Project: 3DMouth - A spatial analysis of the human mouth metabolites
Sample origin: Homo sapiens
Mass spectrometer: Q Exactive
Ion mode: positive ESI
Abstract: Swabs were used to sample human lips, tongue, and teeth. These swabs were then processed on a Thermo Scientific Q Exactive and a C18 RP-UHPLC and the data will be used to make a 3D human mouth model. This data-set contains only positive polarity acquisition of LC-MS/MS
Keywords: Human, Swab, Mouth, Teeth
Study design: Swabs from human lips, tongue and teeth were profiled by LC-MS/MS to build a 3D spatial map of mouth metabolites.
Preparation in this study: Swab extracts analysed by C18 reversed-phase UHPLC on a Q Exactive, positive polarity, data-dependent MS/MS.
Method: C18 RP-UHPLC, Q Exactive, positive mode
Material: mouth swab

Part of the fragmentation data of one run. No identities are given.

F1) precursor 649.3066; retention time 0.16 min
	(155.070,1000)
	(217.108,264)
	(173.083,214)
	(111.046,146)
	(83.050,67)
	(156.075,61)
	(173.069,36)
	(607.291,31)

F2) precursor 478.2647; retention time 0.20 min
	(433.206,1000)
	(155.070,746)
	(478.264,583)
	(434.211,323)
	(173.081,171)
	(217.111,134)
	(389.187,131)
	(156.076,90)
	(111.045,61)
	(390.188,43)
	(435.217,31)

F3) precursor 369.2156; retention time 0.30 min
	(238.120,1000)
	(176.128,797)
	(158.118,341)
	(240.117,261)
	(289.212,261)
	(202.144,251)
	(114.092,184)
	(369.215,160)
	(239.124,134)
	(194.094,119)
	(177.132,65)
	(153.107,54)
	(290.215,43)
	(132.102,35)

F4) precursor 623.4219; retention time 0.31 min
	(158.118,1000)
	(289.212,725)
	(114.092,346)
	(290.215,126)
	(159.121,100)

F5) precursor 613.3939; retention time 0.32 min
	(289.212,1000)
	(158.117,827)
	(114.092,259)
	(290.215,148)
	(159.121,67)

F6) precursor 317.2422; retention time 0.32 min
	(158.118,1000)
	(114.092,605)
	(186.149,530)
	(317.240,417)
	(142.123,241)
	(159.121,112)
	(187.152,67)
	(115.095,53)
	(308.876,43)
	(116.107,32)

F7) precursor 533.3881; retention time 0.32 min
	(114.092,1000)
	(289.212,767)
	(158.118,571)
	(245.186,369)
	(290.215,130)
	(115.095,65)
	(246.189,55)
	(159.121,52)

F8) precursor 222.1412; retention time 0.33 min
	(114.092,1000)
	(158.118,405)
	(172.952,216)
	(155.070,132)
	(190.963,105)
	(115.095,79)
	(154.942,48)
	(199.096,39)
	(84.081,38)
	(159.121,37)
	(157.050,36)
	(112.076,36)
	(160.133,31)

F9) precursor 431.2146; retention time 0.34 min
	(176.128,1000)
	(155.070,483)
	(202.144,399)
	(158.117,189)
	(289.212,123)
	(431.215,108)
	(173.081,106)
	(177.131,100)
	(114.092,100)
	(217.107,77)
	(111.044,69)
	(300.120,59)
	(203.147,52)
	(389.180,44)

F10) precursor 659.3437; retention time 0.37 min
	(289.212,1000)
	(158.118,898)
	(114.092,349)
	(290.215,251)
	(159.121,120)

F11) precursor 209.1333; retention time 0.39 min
	(114.092,1000)
	(193.097,902)
	(175.087,646)
	(173.081,532)
	(158.118,305)
	(192.077,295)
	(155.070,199)
	(149.071,178)
	(111.044,173)
	(129.055,112)
	(83.050,98)
	(101.060,83)
	(115.095,69)
	(194.101,62)
	(160.063,61)
	(172.952,59)
	(175.051,57)
	(174.084,57)
	(167.118,48)
	(192.113,44)
	(103.076,42)
	(176.090,37)

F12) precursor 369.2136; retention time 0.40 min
	(238.120,1000)
	(176.128,789)
	(158.118,360)
	(289.212,307)
	(202.144,264)
	(240.117,256)
	(369.215,205)
	(114.092,195)
	(239.124,150)
	(153.107,121)
	(194.094,99)
	(177.132,58)
	(290.216,56)
	(100.076,48)
	(203.147,31)
